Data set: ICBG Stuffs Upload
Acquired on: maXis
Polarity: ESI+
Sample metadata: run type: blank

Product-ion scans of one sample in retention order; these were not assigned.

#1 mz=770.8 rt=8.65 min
ms2 <- data.frame(mz = c(91.2, 157.0, 159.0, 177.1, 184.9, 189.5, 227.0, 345.0, 348.2, 362.9, 366.9, 397.3, 439.0, 629.5, 711.6, 750.7, 752.7, 761.9),
  I = c(11, 11, 52, 11, 11, 11, 100, 11, 13, 23, 14, 11, 11, 11, 13, 11, 12, 11))

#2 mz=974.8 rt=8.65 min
ms2 <- data.frame(mz = c(133.0, 159.0, 219.1, 227.0, 227.0, 227.0, 229.0, 271.0, 294.9, 308.9, 362.9, 430.9, 433.3, 513.4, 539.9, 566.9, 616.1, 829.0),
  I = c(11, 23, 11, 100, 11, 12, 17, 14, 22, 11, 52, 45, 11, 13, 11, 16, 11, 11))

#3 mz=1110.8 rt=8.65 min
ms2 <- data.frame(mz = c(99.4, 159.0, 187.0, 227.0, 229.0, 289.1, 294.9, 362.9, 430.9, 507.1, 566.9, 615.9, 674.5, 696.9, 702.9, 798.7, 972.6, 1000.7),
  I = c(33, 32, 38, 100, 32, 31, 28, 83, 81, 27, 29, 28, 31, 32, 29, 37, 28, 28))

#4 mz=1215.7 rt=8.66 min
ms2 <- data.frame(mz = c(108.0, 207.3, 232.0, 275.7, 294.9, 397.1, 399.3, 430.9, 441.3, 498.4, 579.0, 601.8, 623.9, 669.2, 814.0, 814.7, 1041.1, 1215.7),
  I = c(42, 34, 34, 34, 36, 30, 36, 30, 34, 32, 41, 29, 29, 28, 39, 28, 42, 100))

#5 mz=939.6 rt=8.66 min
ms2 <- data.frame(mz = c(91.0, 189.0, 191.0, 226.9, 227.0, 273.2, 277.2, 287.2, 314.6, 330.3, 432.8, 461.8, 497.0, 545.9, 683.6, 717.5, 838.8, 939.6),
  I = c(30, 34, 27, 27, 54, 29, 24, 32, 28, 24, 26, 24, 26, 24, 24, 28, 29, 100))

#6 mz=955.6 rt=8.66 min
ms2 <- data.frame(mz = c(103.1, 133.3, 165.1, 211.1, 227.0, 228.0, 277.2, 297.2, 341.2, 352.9, 399.2, 412.9, 432.2, 559.5, 619.3, 893.7, 925.1, 955.6),
  I = c(56, 46, 41, 40, 100, 58, 58, 41, 41, 41, 40, 43, 41, 52, 43, 64, 43, 65))

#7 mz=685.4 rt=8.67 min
ms2 <- data.frame(mz = c(141.0, 159.0, 226.2, 243.9, 298.9, 372.2, 406.9, 461.3, 543.2, 598.9, 620.7, 642.7, 682.8, 683.4, 685.2, 685.4, 685.5, 685.7),
  I = c(11, 28, 11, 11, 13, 13, 11, 11, 11, 12, 13, 14, 14, 17, 14, 100, 26, 18))

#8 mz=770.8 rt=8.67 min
ms2 <- data.frame(mz = c(54.3, 113.2, 159.0, 160.0, 186.3, 187.8, 226.9, 227.0, 362.9, 395.8, 492.8, 556.5, 556.6, 716.8, 744.1, 767.5, 768.5, 770.5),
  I = c(15, 14, 51, 18, 13, 13, 17, 100, 19, 15, 13, 13, 14, 14, 16, 16, 15, 14))

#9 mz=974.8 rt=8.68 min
ms2 <- data.frame(mz = c(159.0, 166.6, 227.0, 228.3, 362.9, 371.1, 371.2, 404.3, 430.9, 496.3, 498.9, 610.5, 628.4, 670.8, 691.7, 695.8, 743.6, 754.6),
  I = c(31, 13, 100, 11, 25, 14, 12, 12, 39, 12, 13, 11, 11, 13, 12, 11, 13, 11))

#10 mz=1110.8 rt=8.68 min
ms2 <- data.frame(mz = c(61.1, 84.9, 134.5, 135.0, 220.9, 227.0, 294.9, 362.9, 403.1, 430.9, 459.4, 467.3, 488.8, 498.9, 566.9, 634.9, 797.6, 813.9),
  I = c(20, 19, 19, 17, 17, 100, 27, 40, 18, 53, 17, 16, 17, 33, 18, 24, 19, 19))

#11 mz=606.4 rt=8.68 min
ms2 <- data.frame(mz = c(90.2, 159.0, 163.0, 176.0, 195.1, 226.9, 227.0, 252.9, 263.1, 295.2, 300.1, 368.9, 370.9, 531.3, 538.8, 540.4, 540.8, 606.4),
  I = c(52, 57, 43, 45, 40, 42, 40, 41, 53, 56, 39, 54, 42, 48, 44, 48, 38, 100))

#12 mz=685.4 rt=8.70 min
ms2 <- data.frame(mz = c(58.4, 119.0, 123.1, 140.2, 159.8, 184.9, 226.9, 230.9, 371.2, 420.8, 485.4, 487.4, 623.1, 650.4, 683.6, 683.7, 685.4, 685.6),
  I = c(8, 7, 8, 8, 8, 11, 17, 9, 12, 8, 8, 11, 9, 8, 9, 13, 100, 12))

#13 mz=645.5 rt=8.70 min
ms2 <- data.frame(mz = c(108.0, 157.4, 159.0, 175.0, 227.0, 260.1, 371.2, 373.2, 396.3, 409.1, 446.8, 456.8, 562.9, 641.9, 643.4, 643.6, 643.8, 645.5),
  I = c(36, 35, 51, 33, 55, 35, 39, 34, 34, 35, 34, 31, 35, 46, 47, 46, 33, 100))

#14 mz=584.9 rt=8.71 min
ms2 <- data.frame(mz = c(107.0, 129.0, 153.7, 159.0, 176.1, 205.4, 226.9, 236.1, 243.0, 243.9, 346.1, 357.1, 525.5, 549.4, 582.4, 584.9, 584.9, 585.0),
  I = c(45, 48, 50, 49, 46, 45, 100, 60, 52, 47, 41, 42, 42, 52, 54, 68, 45, 44))

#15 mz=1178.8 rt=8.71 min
ms2 <- data.frame(mz = c(159.0, 203.1, 226.9, 258.1, 295.0, 305.2, 310.3, 346.0, 362.9, 430.9, 431.9, 498.9, 531.3, 566.9, 731.4, 770.8, 818.3, 1000.2),
  I = c(43, 25, 100, 25, 22, 22, 24, 24, 66, 33, 40, 21, 21, 27, 22, 27, 30, 26))

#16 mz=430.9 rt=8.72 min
ms2 <- data.frame(mz = c(51.2, 57.7, 72.7, 100.1, 121.2, 123.1, 159.0, 184.9, 206.9, 214.9, 226.9, 227.0, 253.2, 263.2, 374.2, 385.2, 394.4, 428.3),
  I = c(23, 27, 35, 23, 23, 27, 100, 28, 20, 16, 35, 16, 21, 25, 15, 16, 16, 17))

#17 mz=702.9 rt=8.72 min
ms2 <- data.frame(mz = c(47.0, 65.4, 75.4, 114.4, 158.1, 159.0, 160.5, 165.6, 200.0, 210.1, 216.9, 227.0, 298.9, 385.2, 684.1, 702.6, 702.8, 703.0),
  I = c(13, 15, 15, 15, 14, 45, 14, 13, 16, 15, 14, 100, 13, 13, 15, 18, 14, 13))

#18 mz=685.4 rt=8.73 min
ms2 <- data.frame(mz = c(159.0, 164.9, 217.1, 230.9, 352.9, 393.0, 490.8, 531.4, 619.5, 630.4, 649.4, 671.9, 682.8, 683.5, 683.6, 683.6, 685.4, 685.6),
  I = c(28, 14, 14, 13, 16, 13, 13, 16, 14, 14, 17, 15, 14, 18, 16, 20, 100, 18))

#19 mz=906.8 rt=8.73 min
ms2 <- data.frame(mz = c(56.8, 59.5, 159.0, 173.0, 193.1, 227.0, 227.0, 228.0, 352.9, 362.9, 363.9, 375.2, 379.9, 428.9, 430.9, 655.3, 873.1, 875.1),
  I = c(14, 17, 37, 14, 14, 100, 16, 17, 14, 30, 15, 16, 14, 14, 44, 15, 14, 13))

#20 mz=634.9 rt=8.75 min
ms2 <- data.frame(mz = c(112.5, 159.0, 227.0, 258.1, 277.1, 290.9, 298.9, 311.3, 323.3, 336.2, 341.2, 387.3, 412.1, 478.0, 509.4, 573.4, 591.4, 631.5),
  I = c(18, 100, 100, 18, 20, 20, 22, 19, 18, 22, 19, 18, 18, 21, 18, 20, 20, 21))

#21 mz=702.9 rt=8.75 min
ms2 <- data.frame(mz = c(86.4, 91.0, 159.0, 159.0, 182.0, 227.0, 240.9, 253.1, 264.6, 294.9, 362.9, 376.3, 447.4, 568.4, 636.6, 658.6, 672.5, 691.1),
  I = c(9, 9, 34, 9, 10, 100, 10, 9, 10, 9, 13, 10, 10, 9, 9, 11, 9, 13))

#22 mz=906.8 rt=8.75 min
ms2 <- data.frame(mz = c(50.8, 82.0, 95.3, 159.0, 179.7, 200.5, 227.0, 227.0, 273.1, 294.9, 299.0, 362.9, 363.9, 371.2, 430.9, 493.1, 592.8, 905.1),
  I = c(9, 11, 12, 36, 9, 13, 100, 10, 9, 13, 10, 29, 11, 10, 23, 10, 9, 10))

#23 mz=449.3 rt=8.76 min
ms2 <- data.frame(mz = c(91.0, 108.0, 122.0, 149.0, 179.0, 181.0, 191.0, 220.1, 223.8, 259.0, 316.1, 331.2, 377.6, 381.3, 446.4, 449.3, 449.3, 449.4),
  I = c(47, 42, 60, 39, 55, 100, 51, 32, 35, 38, 41, 33, 46, 48, 37, 41, 37, 57))

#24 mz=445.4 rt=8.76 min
ms2 <- data.frame(mz = c(159.0, 174.9, 179.0, 189.0, 194.1, 235.5, 325.7, 327.3, 378.2, 381.3, 390.5, 399.2, 427.2, 430.4, 433.2, 445.2, 445.2, 445.4),
  I = c(21, 22, 20, 22, 29, 25, 29, 26, 21, 20, 20, 22, 20, 17, 17, 17, 20, 100))

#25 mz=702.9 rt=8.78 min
ms2 <- data.frame(mz = c(64.1, 86.1, 91.3, 139.7, 159.0, 207.1, 227.0, 245.1, 330.9, 351.2, 443.3, 452.3, 604.8, 657.1, 670.5, 676.5, 699.2, 700.6),
  I = c(12, 11, 11, 11, 26, 12, 100, 12, 11, 11, 13, 13, 11, 11, 11, 14, 11, 11))

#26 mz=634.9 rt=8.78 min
ms2 <- data.frame(mz = c(52.2, 61.5, 159.0, 160.0, 227.0, 228.0, 237.2, 283.3, 284.3, 352.9, 361.1, 399.3, 499.5, 530.1, 558.0, 584.6, 598.4, 599.4),
  I = c(19, 15, 83, 23, 100, 21, 18, 17, 19, 18, 15, 15, 21, 17, 17, 19, 18, 15))

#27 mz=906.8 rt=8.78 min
ms2 <- data.frame(mz = c(53.3, 62.6, 80.1, 159.0, 161.7, 167.8, 218.9, 227.0, 277.9, 295.0, 314.2, 362.9, 363.9, 381.3, 399.1, 430.9, 431.9, 904.6),
  I = c(15, 13, 14, 32, 16, 12, 12, 100, 14, 23, 19, 25, 14, 13, 14, 60, 12, 17))

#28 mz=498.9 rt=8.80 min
ms2 <- data.frame(mz = c(46.5, 46.6, 67.0, 80.2, 86.4, 126.7, 159.0, 162.9, 179.0, 184.9, 227.0, 267.1, 298.9, 375.3, 457.3, 464.3, 496.8, 496.8),
  I = c(16, 16, 15, 23, 18, 32, 100, 18, 19, 17, 72, 20, 20, 15, 21, 21, 24, 22))

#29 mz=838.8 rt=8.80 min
ms2 <- data.frame(mz = c(61.2, 77.1, 91.0, 130.4, 135.3, 159.0, 196.6, 218.9, 226.9, 294.9, 362.9, 363.9, 430.9, 450.8, 459.3, 716.2, 772.5, 838.5),
  I = c(11, 10, 11, 12, 10, 20, 12, 10, 100, 12, 20, 10, 29, 10, 10, 10, 11, 11))

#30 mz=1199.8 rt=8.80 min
ms2 <- data.frame(mz = c(74.2, 159.0, 174.8, 213.1, 219.2, 226.9, 227.0, 338.8, 387.1, 430.9, 493.6, 521.2, 583.9, 589.2, 641.3, 936.2, 980.7, 1199.8),
  I = c(42, 43, 35, 32, 32, 46, 29, 28, 30, 32, 29, 28, 28, 36, 33, 45, 34, 100))

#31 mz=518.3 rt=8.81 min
ms2 <- data.frame(mz = c(95.1, 127.0, 156.5, 159.0, 159.1, 178.9, 221.4, 235.1, 240.9, 245.2, 263.0, 308.2, 315.2, 322.1, 385.2, 431.4, 485.8, 518.3),
  I = c(44, 50, 38, 67, 43, 38, 42, 43, 40, 42, 42, 42, 45, 42, 41, 42, 45, 100))

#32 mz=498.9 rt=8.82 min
ms2 <- data.frame(mz = c(91.0, 118.9, 159.0, 161.0, 182.9, 186.1, 226.9, 227.9, 229.0, 230.9, 230.9, 365.2, 370.0, 370.6, 496.3, 496.3, 496.9, 497.3),
  I = c(54, 29, 100, 24, 22, 28, 77, 26, 27, 46, 29, 29, 22, 26, 27, 31, 40, 22))

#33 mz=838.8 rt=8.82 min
ms2 <- data.frame(mz = c(60.1, 91.0, 159.0, 216.9, 226.7, 227.0, 228.0, 277.1, 362.9, 430.9, 443.2, 467.2, 519.4, 558.9, 694.8, 780.9, 835.6, 836.1),
  I = c(10, 17, 35, 11, 11, 100, 18, 9, 54, 10, 9, 11, 11, 9, 12, 10, 11, 10))

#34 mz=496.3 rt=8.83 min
ms2 <- data.frame(mz = c(87.6, 91.0, 93.4, 99.0, 135.1, 143.5, 151.1, 159.0, 227.0, 233.1, 265.8, 270.3, 312.9, 460.8, 494.3, 494.6, 494.6, 496.3),
  I = c(20, 27, 23, 22, 22, 29, 27, 100, 49, 19, 21, 20, 20, 22, 21, 43, 21, 31))

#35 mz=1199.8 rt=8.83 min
ms2 <- data.frame(mz = c(91.0, 109.8, 159.0, 227.0, 294.9, 311.9, 317.0, 327.6, 388.9, 427.3, 540.9, 592.8, 662.5, 674.9, 802.7, 955.8, 1146.8, 1199.8),
  I = c(21, 23, 16, 16, 21, 18, 18, 18, 20, 19, 17, 21, 17, 21, 18, 18, 19, 100))

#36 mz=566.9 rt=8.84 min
ms2 <- data.frame(mz = c(91.0, 96.1, 107.0, 127.2, 155.8, 159.0, 160.9, 162.9, 222.9, 227.0, 227.1, 271.0, 320.9, 343.2, 378.2, 532.3, 552.4, 563.4),
  I = c(21, 20, 22, 19, 22, 68, 28, 20, 20, 100, 21, 20, 26, 26, 25, 26, 23, 29))

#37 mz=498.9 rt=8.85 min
ms2 <- data.frame(mz = c(89.7, 137.1, 144.9, 159.0, 162.9, 167.4, 184.9, 200.0, 227.0, 252.9, 311.2, 315.2, 321.9, 402.2, 457.1, 496.3, 496.4, 496.8),
  I = c(33, 26, 23, 100, 24, 26, 23, 22, 40, 24, 22, 35, 23, 29, 22, 35, 22, 27))

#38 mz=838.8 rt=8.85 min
ms2 <- data.frame(mz = c(93.0, 99.5, 135.0, 157.9, 159.0, 178.3, 227.0, 235.1, 292.9, 330.4, 362.9, 364.9, 430.9, 432.9, 457.4, 560.5, 651.4, 725.5),
  I = c(9, 8, 8, 8, 36, 7, 100, 8, 7, 10, 31, 11, 14, 15, 8, 8, 7, 7))

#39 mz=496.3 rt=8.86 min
ms2 <- data.frame(mz = c(64.4, 91.0, 110.2, 127.1, 158.9, 159.0, 159.0, 160.1, 162.9, 216.9, 226.9, 244.2, 311.8, 357.1, 401.3, 426.8, 494.3, 494.6),
  I = c(21, 35, 28, 21, 21, 59, 26, 24, 26, 23, 100, 21, 24, 27, 33, 30, 22, 27))

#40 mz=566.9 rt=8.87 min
ms2 <- data.frame(mz = c(50.4, 52.0, 72.9, 81.7, 86.6, 99.8, 149.1, 152.9, 155.1, 159.0, 166.2, 175.1, 177.0, 181.0, 227.0, 228.0, 331.6, 365.2),
  I = c(18, 21, 22, 16, 27, 17, 17, 17, 18, 46, 19, 19, 17, 17, 100, 21, 18, 18))

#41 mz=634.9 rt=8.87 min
ms2 <- data.frame(mz = c(46.6, 79.9, 91.0, 159.0, 221.2, 226.9, 228.0, 229.5, 231.1, 251.1, 282.2, 283.3, 349.2, 430.9, 473.3, 480.9, 633.2, 635.2),
  I = c(10, 10, 10, 55, 11, 100, 16, 10, 12, 9, 10, 15, 13, 10, 10, 12, 49, 24))

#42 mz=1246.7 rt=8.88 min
ms2 <- data.frame(mz = c(105.2, 161.0, 175.0, 218.9, 227.0, 285.0, 288.9, 362.9, 447.9, 449.0, 488.8, 492.9, 566.9, 591.5, 670.4, 702.9, 711.1, 777.8),
  I = c(21, 24, 25, 20, 100, 20, 24, 32, 19, 18, 18, 19, 59, 20, 18, 32, 18, 19))

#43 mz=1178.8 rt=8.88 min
ms2 <- data.frame(mz = c(56.2, 156.8, 159.0, 189.7, 226.9, 243.9, 298.9, 362.9, 362.9, 402.9, 425.5, 430.9, 431.9, 634.9, 701.2, 702.9, 760.8, 1132.9),
  I = c(28, 30, 42, 27, 100, 30, 28, 34, 73, 31, 27, 55, 31, 35, 28, 30, 32, 27))

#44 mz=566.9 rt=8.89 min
ms2 <- data.frame(mz = c(90.9, 95.4, 119.5, 133.6, 159.0, 177.1, 221.2, 222.9, 226.9, 230.9, 236.2, 249.1, 263.1, 298.9, 502.8, 547.4, 563.4, 564.5),
  I = c(31, 29, 30, 25, 68, 34, 26, 27, 100, 28, 26, 25, 27, 27, 26, 43, 26, 25))

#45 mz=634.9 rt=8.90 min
ms2 <- data.frame(mz = c(123.1, 159.0, 160.0, 179.0, 194.2, 227.0, 229.0, 230.9, 283.3, 312.9, 433.3, 467.4, 475.4, 609.4, 609.7, 633.1, 635.1, 635.2),
  I = c(12, 52, 14, 14, 13, 100, 11, 19, 22, 12, 12, 13, 14, 14, 15, 20, 12, 16))

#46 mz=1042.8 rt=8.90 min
ms2 <- data.frame(mz = c(91.0, 103.9, 159.0, 183.9, 227.0, 228.0, 267.1, 294.9, 357.1, 362.9, 430.9, 439.2, 484.8, 498.9, 606.9, 850.7, 855.0, 945.1),
  I = c(20, 21, 45, 23, 100, 32, 19, 33, 19, 58, 38, 21, 18, 42, 20, 18, 19, 18))

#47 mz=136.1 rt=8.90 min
ms2 <- data.frame(mz = c(55.2, 93.1, 108.9, 120.1, 121.1, 121.1),
  I = c(31, 34, 16, 37, 100, 31))

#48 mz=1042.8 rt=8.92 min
ms2 <- data.frame(mz = c(159.0, 177.9, 189.1, 226.7, 227.0, 228.0, 251.1, 294.9, 359.9, 362.9, 430.9, 434.9, 498.9, 610.9, 709.3, 824.5, 852.6, 906.8),
  I = c(25, 14, 11, 11, 100, 21, 11, 12, 11, 32, 25, 11, 14, 11, 12, 11, 13, 13))

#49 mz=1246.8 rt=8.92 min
ms2 <- data.frame(mz = c(133.0, 159.0, 160.1, 219.2, 227.0, 242.9, 243.9, 271.0, 362.9, 363.0, 430.9, 498.9, 566.9, 588.5, 604.3, 634.9, 635.4, 771.0),
  I = c(22, 21, 27, 20, 100, 24, 21, 21, 48, 19, 60, 33, 29, 20, 31, 19, 21, 20))

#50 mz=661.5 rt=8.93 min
ms2 <- data.frame(mz = c(83.2, 123.1, 153.0, 161.1, 184.9, 197.1, 225.1, 226.9, 236.3, 311.3, 465.1, 558.8, 658.5, 659.1, 659.1, 659.6, 661.5, 661.5),
  I = c(49, 47, 47, 56, 59, 60, 72, 49, 53, 49, 54, 51, 52, 56, 59, 76, 100, 54))

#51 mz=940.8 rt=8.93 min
ms2 <- data.frame(mz = c(96.9, 135.0, 181.1, 222.7, 226.9, 320.9, 324.9, 430.9, 442.8, 465.1, 465.2, 541.6, 541.9, 574.4, 680.5, 745.8, 873.6, 897.2),
  I = c(28, 27, 35, 27, 100, 34, 29, 29, 27, 29, 28, 37, 30, 28, 31, 29, 29, 27))

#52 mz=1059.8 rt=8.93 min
ms2 <- data.frame(mz = c(54.0, 135.0, 137.2, 153.6, 159.0, 176.0, 227.0, 243.9, 311.9, 315.2, 363.9, 430.9, 433.0, 448.9, 624.9, 735.8, 921.5, 966.5),
  I = c(20, 21, 22, 27, 23, 26, 100, 22, 23, 21, 20, 30, 21, 21, 23, 22, 21, 33))

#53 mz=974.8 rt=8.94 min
ms2 <- data.frame(mz = c(135.0, 159.0, 161.3, 226.9, 227.9, 264.7, 294.9, 310.1, 310.2, 343.2, 362.9, 430.4, 430.9, 440.2, 452.9, 503.4, 559.3, 634.9),
  I = c(19, 31, 24, 100, 21, 20, 24, 16, 20, 18, 48, 16, 39, 17, 20, 16, 18, 16))

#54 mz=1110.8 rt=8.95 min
ms2 <- data.frame(mz = c(79.4, 91.0, 160.0, 226.9, 228.0, 235.1, 239.5, 294.9, 362.9, 430.9, 431.0, 433.0, 456.4, 466.2, 498.9, 498.9, 649.5, 676.3),
  I = c(25, 18, 22, 100, 16, 17, 21, 18, 42, 49, 16, 16, 16, 17, 22, 30, 18, 17))

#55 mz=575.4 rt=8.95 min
ms2 <- data.frame(mz = c(78.2, 108.0, 222.9, 227.0, 240.9, 261.1, 274.1, 303.6, 335.1, 371.2, 372.2, 373.3, 463.3, 471.4, 573.4, 573.5, 575.4, 575.4),
  I = c(48, 46, 54, 54, 54, 50, 50, 51, 49, 100, 49, 49, 54, 52, 66, 62, 54, 83))

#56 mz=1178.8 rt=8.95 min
ms2 <- data.frame(mz = c(116.1, 123.6, 158.7, 159.0, 203.1, 226.3, 227.0, 283.0, 323.1, 384.1, 430.9, 439.2, 464.4, 479.2, 566.9, 835.6, 867.9, 986.6),
  I = c(23, 21, 20, 24, 23, 21, 100, 24, 20, 25, 48, 20, 22, 23, 27, 25, 27, 27))

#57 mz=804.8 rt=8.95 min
ms2 <- data.frame(mz = c(45.6, 106.1, 125.1, 135.0, 159.0, 183.7, 225.1, 226.9, 293.2, 303.1, 391.2, 397.3, 430.9, 609.5, 772.5, 784.5, 802.2, 803.2),
  I = c(24, 24, 26, 23, 41, 25, 33, 100, 24, 23, 28, 27, 36, 23, 26, 29, 32, 23))

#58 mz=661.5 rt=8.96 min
ms2 <- data.frame(mz = c(97.1, 123.0, 123.1, 172.9, 184.9, 189.1, 225.1, 252.9, 277.1, 311.3, 318.3, 366.9, 438.2, 440.2, 495.3, 641.6, 659.5, 661.5),
  I = c(31, 31, 39, 31, 78, 33, 34, 34, 46, 45, 35, 33, 33, 31, 32, 31, 34, 100))

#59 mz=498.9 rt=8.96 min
ms2 <- data.frame(mz = c(52.6, 53.5, 91.0, 91.3, 159.0, 162.5, 164.9, 184.9, 186.9, 214.4, 220.0, 227.0, 227.1, 264.0, 343.3, 353.1, 459.3, 463.7),
  I = c(31, 24, 21, 21, 100, 17, 16, 33, 18, 20, 18, 93, 17, 24, 24, 22, 20, 21))

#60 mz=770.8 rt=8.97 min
ms2 <- data.frame(mz = c(81.6, 159.0, 166.6, 227.0, 228.0, 231.1, 303.0, 362.9, 373.3, 415.8, 459.3, 648.4, 730.5, 741.5, 746.5, 767.7, 769.2, 770.8),
  I = c(10, 63, 12, 100, 11, 9, 12, 18, 9, 10, 12, 10, 11, 9, 10, 13, 9, 12))
